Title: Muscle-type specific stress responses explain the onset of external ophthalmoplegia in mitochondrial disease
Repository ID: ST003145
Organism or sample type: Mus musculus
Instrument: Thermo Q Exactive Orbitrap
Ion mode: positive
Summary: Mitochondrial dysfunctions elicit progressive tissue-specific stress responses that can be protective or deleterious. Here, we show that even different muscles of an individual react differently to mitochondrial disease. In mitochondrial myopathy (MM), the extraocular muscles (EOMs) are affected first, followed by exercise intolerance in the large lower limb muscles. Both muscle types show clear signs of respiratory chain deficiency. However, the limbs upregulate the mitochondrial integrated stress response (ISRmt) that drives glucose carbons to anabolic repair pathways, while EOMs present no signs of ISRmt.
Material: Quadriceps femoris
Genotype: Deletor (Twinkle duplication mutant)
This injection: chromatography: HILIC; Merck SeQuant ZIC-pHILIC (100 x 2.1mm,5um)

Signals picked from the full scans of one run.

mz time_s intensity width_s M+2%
212.084 897 1.6e5 24 -
164.128 897 1.4e5 19 -
84.081 900 1.8e6 5 -
56.050 900 1.7e5 15 -
257.153 901 3.8e5 168 -
246.164 901 1.9e5 14 -
294.222 901 1.8e5 11 -
147.104 901 1.6e5 5 -
413.165 902 2.0e5 18 -
130.082 902 1.6e5 12 -
84.081 903 2.7e6 11 -
104.071 903 1.8e6 5 -
129.102 903 9.2e5 14 -
95.061 903 5.0e5 30 -
113.090 903 4.6e5 30 -
102.091 903 4.1e5 21 -
128.071 903 2.5e5 17 -
358.201 905 2.0e6 14 4
293.219 905 1.1e6 12 -
203.223 905 1.0e6 17 -
300.690 905 5.6e5 13 -
315.188 905 4.8e5 14 16
210.109 905 4.3e5 19 46
169.095 905 4.1e5 20 -
251.135 905 2.5e5 19 -
214.099 905 2.0e5 25 -
196.081 905 1.3e5 24 -
148.110 906 3.5e5 15 -
147.107 906 3.1e5 14 -
252.163 906 2.5e5 13 -
212.085 906 1.5e5 17 -
215.094 906 1.3e5 17 -
60.056 910 5.6e5 18 -
83.060 912 1.8e6 14 -
104.071 912 1.5e6 21 -
61.040 913 1.7e6 15 -
143.040 913 3.0e5 51 -
205.005 922 1.9e5 17 -
212.087 922 1.5e5 6 -
59.061 924 1.8e6 8 -
83.060 925 1.5e6 17 -
61.040 926 1.5e6 11 -
300.984 928 1.6e5 25 -
175.183 935 1.2e5 13 -
59.061 938 2.1e6 19 -
61.040 938 1.7e6 6 -
219.109 939 1.9e6 14 -
158.093 939 1.3e6 9 -
130.098 939 4.9e5 17 -
238.115 939 4.7e5 18 19
203.223 939 4.3e5 12 -
197.101 939 2.4e5 17 -
60.056 939 1.7e5 6 -
295.065 939 1.6e5 19 -
386.207 940 6.0e5 13 3
349.231 940 2.5e5 9 -
176.117 941 9.1e5 18 -
70.065 941 4.1e5 14 -
175.112 943 6.4e5 11 -
175.125 943 5.7e5 13 -
127.098 943 1.5e5 13 -
175.180 943 1.5e5 12 -
104.071 944 1.2e6 6 -
175.058 944 1.3e5 7 -
59.061 945 2.0e6 15 -
175.113 946 4.9e5 9 -
104.071 950 1.3e6 8 -
114.066 951 2.5e6 7 -
61.040 951 1.7e6 14 -
137.046 958 4.0e5 206 -
112.087 959 2.4e6 16 -
104.071 959 1.3e6 12 -
143.040 963 3.5e5 50 -
61.040 964 1.5e6 14 -
83.060 964 1.2e6 6 -
141.051 968 4.5e5 120 -
123.040 969 2.1e6 38 -
255.098 969 2.5e5 30 -
259.957 969 1.3e5 45 -
212.104 969 1.3e5 12 -
59.061 970 1.9e6 12 -
104.071 971 1.7e6 11 -
123.055 971 1.5e6 45 -
100.112 971 1.3e5 69 -
114.066 976 2.5e6 5 -
61.040 976 1.6e6 10 -
114.066 982 2.7e6 8 -
123.055 983 1.4e6 11 -
83.060 983 1.4e6 29 -
143.040 983 5.5e5 26 -
141.051 983 4.3e5 12 -
59.061 987 1.9e6 13 -
59.061 992 1.6e6 8 -
141.051 996 5.2e5 5 -
123.040 998 2.7e6 119 -
61.040 998 1.7e6 16 -
104.071 998 1.5e6 29 -
123.055 998 1.4e6 8 -
203.007 998 1.2e6 62 -
212.085 998 1.4e5 26 -
176.962 998 1.3e5 47 -
137.071 1000 1.1e6 7 -
90.055 1001 6.7e5 19 -
143.040 1002 4.8e5 11 -
112.087 1004 1.2e6 22 -
141.051 1004 4.2e5 17 -
59.061 1005 1.8e6 16 -
104.071 1005 1.4e6 10 -
83.060 1005 1.2e6 31 -
137.071 1011 1.2e6 16 -
143.040 1011 4.8e5 10 -
59.061 1013 1.6e6 8 -
104.071 1014 1.1e6 5 -
114.066 1020 2.1e6 5 -
284.197 1027 5.8e5 271 -
260.998 1027 2.3e5 11 -
300.646 1027 2.0e5 8 -
218.985 1027 1.9e5 12 -
291.640 1027 1.6e5 7 -
204.007 1027 1.4e5 25 -
212.087 1027 1.3e5 18 -
123.055 1029 1.3e6 30 -
104.071 1029 1.3e6 16 -
112.087 1029 8.6e5 7 -
119.040 1029 3.2e5 73 -
141.051 1030 4.2e5 18 -
83.060 1032 1.1e6 10 -
112.087 1032 7.7e5 42 -
114.066 1037 2.5e6 11 -
61.040 1037 1.6e6 24 -
104.071 1037 1.3e6 10 -
141.051 1038 4.4e5 8 -
61.040 1043 1.5e6 6 -
104.071 1043 1.2e6 8 -
59.061 1044 1.7e6 6 -
61.040 1048 1.4e6 5 -
123.055 1050 1.5e6 7 -
90.055 1050 7.0e5 66 -
59.061 1051 1.6e6 16 -
61.040 1051 1.6e6 11 -
83.060 1051 1.1e6 25 -
143.040 1051 6.4e5 35 -
141.051 1051 4.6e5 13 -
141.051 1062 4.7e5 14 -
123.055 1063 1.3e6 5 -
118.086 1066 2.5e6 12 -
59.061 1067 1.7e6 10 -
61.040 1067 1.7e6 13 -
114.066 1068 2.8e6 8 -
143.040 1068 7.3e5 32 -
136.022 1068 5.1e5 461 -
212.106 1068 1.4e5 37 -
139.123 1072 5.4e5 214 -
141.051 1072 5.1e5 17 -
132.077 1072 3.1e5 162 -
132.102 1073 3.9e5 39 -
123.055 1074 1.6e6 39 -
83.060 1074 1.0e6 11 -
243.176 1083 4.0e5 5 -
181.031 1083 2.8e5 35 26
221.017 1083 1.7e5 120 -
201.030 1083 1.4e5 23 -
139.123 1084 4.7e5 20 -
199.990 1084 1.6e5 44 -
114.066 1089 2.4e6 4 -
141.051 1090 4.0e5 7 -
118.086 1091 2.5e6 6 -
114.066 1096 2.7e6 7 -
104.071 1096 1.2e6 12 -
123.040 1097 1.9e6 13 -
139.123 1097 4.8e5 14 -
59.061 1098 2.0e6 6 -
74.060 1098 5.1e5 55 -
60.045 1098 2.6e5 280 -
59.061 1103 1.9e6 7 -
59.061 1105 2.0e6 5 -
83.060 1105 9.5e5 26 -
141.051 1105 4.4e5 16 -
59.061 1111 2.1e6 13 -
61.040 1111 1.9e6 35 -
104.071 1111 1.7e6 4 -
83.060 1111 1.0e6 5 -
75.100 1111 5.5e5 112 -
141.051 1111 4.9e5 17 -
83.060 1122 1.0e6 10 -
59.061 1123 2.1e6 11 -
123.055 1123 1.5e6 20 -
104.071 1123 1.5e6 12 -
123.055 1127 1.5e6 34 -
61.040 1129 1.6e6 8 -
139.123 1129 5.3e5 36 -
114.066 1130 2.5e6 12 -
61.040 1141 1.5e6 4 -
114.066 1144 2.7e6 5 -
104.071 1144 1.2e6 14 -
83.060 1144 7.6e5 7 -
60.045 1144 2.2e5 38 -
136.022 1147 4.2e5 24 -
59.061 1148 2.1e6 14 -
61.040 1148 1.9e6 20 -
